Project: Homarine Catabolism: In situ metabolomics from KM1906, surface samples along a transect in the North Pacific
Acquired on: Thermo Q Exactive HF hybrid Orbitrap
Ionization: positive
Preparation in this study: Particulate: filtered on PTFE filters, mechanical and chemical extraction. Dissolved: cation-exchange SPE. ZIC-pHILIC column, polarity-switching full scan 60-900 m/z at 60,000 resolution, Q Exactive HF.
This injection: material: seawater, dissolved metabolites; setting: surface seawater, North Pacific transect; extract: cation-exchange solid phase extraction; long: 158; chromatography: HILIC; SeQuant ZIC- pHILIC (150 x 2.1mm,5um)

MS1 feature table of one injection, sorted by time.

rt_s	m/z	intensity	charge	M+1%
202	278.212	1.6e4	-	-
202	171.055	1.5e4	-	-
203	128.144	1.9e4	-	-
203	482.406	1.4e4	-	-
204	111.081	1.6e4	-	-
204	166.107	1.6e4	-	-
204	101.080	1.5e4	-	-
205	278.903	2.8e4	-	-
206	366.373	1.6e4	-	-
206	150.128	1.5e4	-	-
207	160.023	1.9e4	-	-
207	174.033	1.7e4	-	-
207	144.102	1.5e4	-	-
207	230.065	1.5e4	-	-
207	126.128	1.5e4	-	-
208	438.379	2.1e4	-	-
208	537.167	1.5e4	-	-
209	141.113	7.2e4	-	-
209	121.053	4.8e4	-	-
209	150.055	4.5e4	-	-
209	330.264	1.5e4	-	-
210	394.353	1.5e4	-	-
211	135.055	2.6e4	-	-
211	177.066	2.0e4	-	-
211	302.305	1.8e4	-	-
211	208.181	1.7e4	-	-
212	150.113	5.6e4	-	-
212	130.006	3.4e4	-	-
212	126.055	1.9e4	-	-
212	253.128	1.9e4	-	-
212	432.238	1.7e4	-	-
213	270.155	2.3e4	-	-
213	230.085	1.6e4	-	-
214	189.149	2.1e4	-	-
214	256.059	1.7e4	-	-
216	184.108	1.6e4	-	-
216	139.112	1.6e4	-	-
217	175.050	2.4e4	-	-
218	236.952	4.9e4	-	-
218	289.249	2.5e4	-	-
218	246.134	2.2e4	-	-
219	98.061	4.4e4	-	-
219	176.001	3.3e4	-	-
219	117.074	2.6e4	-	-
219	143.107	1.6e4	-	-
219	432.238	1.5e4	-	-
219	241.004	1.5e4	-	-
219	128.144	1.4e4	-	-
220	371.327	1.5e4	-	-
221	127.050	3.9e4	-	-
221	121.040	2.5e4	-	-
222	447.347	1.6e4	-	-
223	173.071	5.9e4	-	-
223	190.964	2.4e4	-	-
223	222.113	1.8e4	-	-
223	171.102	1.7e4	-	-
223	366.373	1.6e4	-	-
223	284.295	1.5e4	-	-
224	180.982	1.9e4	-	-
224	102.055	1.8e4	-	-
224	162.066	1.4e4	-	-
225	158.081	2.0e4	-	-
225	138.033	1.7e4	-	-
225	182.081	1.6e4	-	-
226	188.966	2.4e4	-	-
226	168.123	1.4e4	-	-
228	400.888	6.6e4	-	-
228	159.999	4.2e4	-	-
228	136.039	3.1e4	-	-
228	207.090	3.0e4	-	-
228	145.097	2.3e4	-	-
228	117.041	2.1e4	-	-
228	151.112	2.0e4	-	-
228	111.044	1.6e4	-	-
228	240.066	1.5e4	-	-
228	396.916	3.9e4	-	-
228	552.871	2.1e4	-	-
228	399.891	2.1e4	-	-
228	180.066	1.8e4	-	-
228	209.154	1.7e4	-	-
228	259.170	1.7e4	-	-
229	149.117	1.5e4	-	-
231	71.050	1.8e4	-	-
232	111.067	3.3e4	-	-
232	106.066	2.6e4	-	-
232	159.031	2.6e4	-	-
232	105.070	2.4e4	-	-
232	125.037	2.2e4	-	-
232	165.066	2.2e4	-	-
232	144.081	2.2e4	-	-
232	134.097	2.0e4	-	-
232	136.062	1.9e4	-	-
232	133.064	1.7e4	-	-
232	72.045	1.6e4	-	-
233	96.056	5.5e4	-	-
233	69.045	5.2e4	-	-
233	107.061	4.2e4	-	-
233	85.051	4.1e4	-	-
233	123.056	3.2e4	-	-
233	84.056	3.1e4	-	-
233	77.039	2.5e4	-	-
233	120.081	2.0e4	-	-
233	108.045	2.0e4	-	-
233	158.097	1.8e4	-	-
233	122.071	1.7e4	-	-
233	179.064	1.6e4	-	-
233	116.035	1.6e4	-	-
234	120.056	4.7e4	-	-
234	166.050	4.1e4	-	-
234	182.118	3.0e4	-	-
234	106.053	2.7e4	-	-
234	97.051	2.4e4	-	-
234	73.040	1.9e4	-	-
234	142.004	1.7e4	-	-
234	537.167	1.6e4	-	-
234	184.108	1.6e4	-	-
235	316.188	1.8e4	-	-
235	124.112	1.7e4	-	-
235	521.359	1.5e4	-	-
236	219.048	2.8e4	-	-
236	114.105	2.3e4	-	-
236	183.169	2.2e4	-	-
236	202.032	1.9e4	-	-
236	198.149	1.8e4	-	-
236	109.065	1.8e4	-	-
236	119.061	1.6e4	-	-
236	138.091	1.5e4	-	-
237	313.996	4.7e4	-	-
237	315.301	4.1e4	-	-
237	84.058	3.3e4	-	-
237	382.130	2.1e4	-	-
237	128.144	1.9e4	-	-
237	251.223	1.5e4	-	-
237	306.181	1.5e4	-	-
238	104.107	1.8e4	-	-
238	202.217	1.8e4	-	-
238	228.123	1.4e4	-	-
239	100.040	1.7e4	-	-
240	101.071	3.3e4	-	-
240	162.055	1.7e4	-	-
241	115.076	1.8e4	-	-
241	105.034	1.6e4	-	-
241	211.097	1.5e4	-	-
241	234.134	1.7e4	-	-
242	383.114	2.4e4	-	-
242	482.406	1.6e4	-	-
242	143.082	1.6e4	-	-
243	338.056	3.6e4	-	-
243	193.095	2.2e4	-	-
243	416.374	1.8e4	-	-
243	394.353	1.8e4	-	-
243	160.023	1.6e4	-	-
243	126.055	1.6e4	-	-
243	249.185	1.5e4	-	-
244	141.066	3.1e4	-	-
244	111.081	1.9e4	-	-
245	148.039	2.0e4	-	-
245	97.992	1.6e4	-	-
245	226.211	1.5e4	-	-
246	425.267	1.8e4	-	-
246	192.123	1.5e4	-	-
246	143.107	1.4e4	-	-
247	153.077	2.1e4	-	-
247	264.160	2.0e4	-	-
247	84.045	2.0e4	-	-
247	173.129	1.8e4	-	-
247	258.279	1.7e4	-	-
247	318.300	1.7e4	-	-
247	151.112	1.6e4	-	-
248	112.112	1.7e4	-	-
248	183.102	1.7e4	-	-
248	537.167	1.6e4	-	-
248	230.085	1.5e4	-	-
248	239.128	1.4e4	-	-
249	115.087	2.3e4	-	-
249	108.045	1.5e4	-	-
250	432.238	1.7e4	-	-
250	117.139	1.6e4	-	-
250	294.207	1.4e4	-	-
251	88.096	1.8e4	-	-
251	358.234	1.8e4	-	-
251	127.075	1.6e4	-	-
251	246.243	1.6e4	-	-
251	261.143	1.4e4	-	-
252	256.059	1.8e4	-	-
253	181.015	1.8e4	-	-
253	209.154	1.5e4	-	-
253	226.128	1.4e4	-	-
253	259.170	1.4e4	-	-
254	170.045	4.7e4	-	-
254	231.159	2.1e4	-	-
254	113.060	1.9e4	-	-
254	126.128	1.9e4	-	-
254	251.985	1.9e4	-	-
254	189.149	1.8e4	-	-
254	154.050	1.7e4	-	-
255	140.034	7.1e4	-	-
255	150.085	2.2e4	-	-
255	251.223	2.0e4	-	-
255	302.306	1.8e4	-	-
255	316.285	1.7e4	-	-
255	239.150	1.6e4	-	-
256	82.066	1.7e4	-	-
256	111.081	1.7e4	-	-
256	160.133	1.6e4	-	-
256	136.112	1.5e4	-	-
256	200.071	1.5e4	-	-
256	141.091	1.4e4	-	-
257	136.051	2.5e4	-	-
257	105.034	1.8e4	-	-
257	135.055	1.8e4	-	-
258	139.050	7.6e4	-	-
258	112.040	4.2e4	-	-
258	234.918	1.6e4	-	-
259	196.091	2.7e4	-	-
259	218.936	2.2e4	-	-
259	318.301	1.6e4	-	-
259	152.034	1.5e4	-	-
261	143.054	2.2e4	-	-
261	187.050	1.7e4	-	-
262	209.102	2.8e4	-	-
262	334.310	1.9e4	-	-
262	239.128	1.7e4	-	-
262	100.040	1.7e4	-	-
262	230.175	1.5e4	-	-
263	219.134	2.6e4	-	-
263	149.117	1.6e4	-	-
264	117.066	2.1e4	-	-
264	138.091	1.5e4	-	-
265	343.154	2.1e4	-	-
265	230.085	1.6e4	-	-
265	234.134	1.6e4	-	-
265	200.071	1.5e4	-	-
266	112.051	2.8e4	-	-
266	432.238	1.7e4	-	-
266	227.212	1.5e4	-	-
267	99.056	7.2e4	-	-
267	367.332	1.6e4	-	-
267	359.205	1.5e4	-	-
268	186.066	2.4e4	-	-
268	447.348	1.6e4	-	-
268	148.035	1.5e4	-	-
269	170.154	2.0e4	-	-
270	172.039	2.8e4	-	-
270	270.039	1.5e4	-	-
270	144.081	1.5e4	-	-
271	151.112	1.5e4	-	-
272	140.071	3.9e4	-	-
272	405.135	3.2e4	-	-
272	112.112	1.8e4	-	-
272	382.130	1.8e4	-	-
272	168.066	1.8e4	-	-
272	184.038	1.6e4	-	-
273	199.054	2.1e4	-	-
273	416.373	1.6e4	-	-
273	268.155	1.5e4	-	-
274	366.373	1.7e4	-	-
274	232.155	1.6e4	-	-
276	278.903	3.0e4	-	-
276	218.073	2.5e4	-	-
276	225.135	2.2e4	-	-
276	208.118	1.8e4	-	-
276	113.071	1.6e4	-	-
276	209.154	1.5e4	-	-
277	335.978	4.0e4	-	-
277	218.212	2.0e4	-	-
277	230.065	1.7e4	-	-
278	492.324	6.0e4	-	-
279	187.126	3.2e4	-	-
279	137.107	2.2e4	-	-
279	189.997	1.9e4	-	-
279	150.085	1.6e4	-	-
280	187.999	4.1e4	-	-
280	250.051	3.4e4	-	-
280	156.991	2.1e4	-	-
280	258.279	1.7e4	-	-
280	97.051	1.6e4	-	-
280	198.149	1.6e4	-	-
280	447.347	1.5e4	-	-
281	154.086	1.9e4	-	-
281	71.050	1.8e4	-	-
281	371.327	1.6e4	-	-
281	330.264	1.5e4	-	-
282	105.045	3.9e4	-	-
282	141.983	1.7e4	-	-
283	246.134	2.1e4	-	-
283	111.081	1.8e4	-	-
283	97.992	1.7e4	-	-
283	168.946	1.6e4	-	-
283	130.109	1.9e4	-	-
283	170.081	1.6e4	-	-
283	160.023	1.5e4	-	-
283	226.211	1.5e4	-	-
283	158.081	1.5e4	-	-
283	521.359	1.4e4	-	-
284	143.107	2.1e4	-	-
284	139.076	1.8e4	-	-
284	356.881	1.6e4	-	-
286	382.130	1.9e4	-	-
286	366.373	1.7e4	-	-
286	318.300	1.7e4	-	-
286	200.968	1.7e4	-	-
286	202.144	1.6e4	-	-
286	275.277	1.6e4	-	-
286	228.123	1.5e4	-	-
287	709.515	2.4e4	-	-
287	273.254	1.8e4	-	-
287	234.134	1.7e4	-	-
287	128.144	1.5e4	-	-
288	273.976	2.6e4	-	-
288	168.123	1.9e4	-	-
288	246.243	1.8e4	-	-
288	185.092	1.7e4	-	-
288	288.253	1.7e4	-	-
288	126.092	1.6e4	-	-
288	186.009	1.5e4	-	-
288	149.117	1.5e4	-	-
289	97.042	5.7e4	-	-
290	147.055	2.3e4	-	-
290	227.299	2.1e4	-	-
290	142.004	2.0e4	-	-
290	126.075	1.9e4	-	-
290	120.056	1.8e4	-	-
290	383.114	1.6e4	-	-
290	170.118	1.4e4	-	-
291	209.013	2.1e4	-	-
291	173.129	1.9e4	-	-
291	75.094	1.8e4	-	-
291	482.405	1.6e4	-	-
291	140.011	1.5e4	-	-
291	437.346	1.5e4	-	-
292	84.058	2.5e4	-	-
292	399.395	1.7e4	-	-
293	172.884	2.6e4	-	-
293	98.049	2.3e4	-	-
293	239.128	1.9e4	-	-
293	469.939	1.6e4	-	-
293	141.091	1.5e4	-	-
293	185.154	1.5e4	-	-
294	136.062	5.0e4	-	-
294	200.128	2.6e4	-	-
294	278.212	2.0e4	-	-
294	149.117	2.0e4	-	-
294	208.181	2.0e4	-	-
294	73.065	2.0e4	-	-
294	188.128	2.0e4	-	-
294	82.066	1.9e4	-	-
294	111.081	1.8e4	-	-
294	304.176	1.6e4	-	-
294	284.295	1.5e4	-	-
295	337.330	1.8e4	-	-
295	142.086	1.7e4	-	-
295	148.039	1.5e4	-	-
295	141.047	3.4e4	-	-
295	160.023	1.6e4	-	-
295	226.211	1.6e4	-	-
295	381.384	1.6e4	-	-
295	212.165	1.5e4	-	-
296	285.200	5.0e4	-	-
296	314.147	2.4e4	-	-
296	146.081	2.3e4	-	-
297	384.359	3.5e4	-	-
297	334.311	2.0e4	-	-
297	153.077	1.7e4	-	-
297	193.095	1.7e4	-	-
297	398.994	1.6e4	-	-
297	118.090	1.4e4	-	-
298	240.142	6.4e4	-	-
298	150.027	2.6e4	-	-
298	288.113	2.5e4	-	-
298	306.181	1.9e4	-	-
298	358.234	1.7e4	-	-
298	113.060	1.7e4	-	-
298	91.124	1.7e4	-	-
298	196.080	1.6e4	-	-
298	123.056	1.6e4	-	-
298	262.172	1.5e4	-	-
299	192.945	6.3e4	-	-
299	257.153	5.9e4	-	-
299	340.349	2.2e4	-	-
299	262.144	2.2e4	-	-
299	570.843	2.1e4	-	-
299	158.081	1.7e4	-	-
300	84.081	1.7e4	-	-
300	126.066	1.7e4	-	-
300	385.976	1.5e4	-	-
301	145.040	2.2e4	-	-
302	100.040	1.9e4	-	-
303	239.096	1.5e4	-	-
304	680.481	3.3e4	-	-
304	355.369	3.0e4	-	-
304	378.906	2.1e4	-	-
304	304.248	2.1e4	-	-
304	165.139	1.8e4	-	-
304	194.997	1.7e4	-	-
305	131.043	4.7e4	-	-
305	521.359	3.6e4	-	-
305	312.229	3.5e4	-	-
305	456.883	2.7e4	-	-
305	275.175	2.2e4	-	-
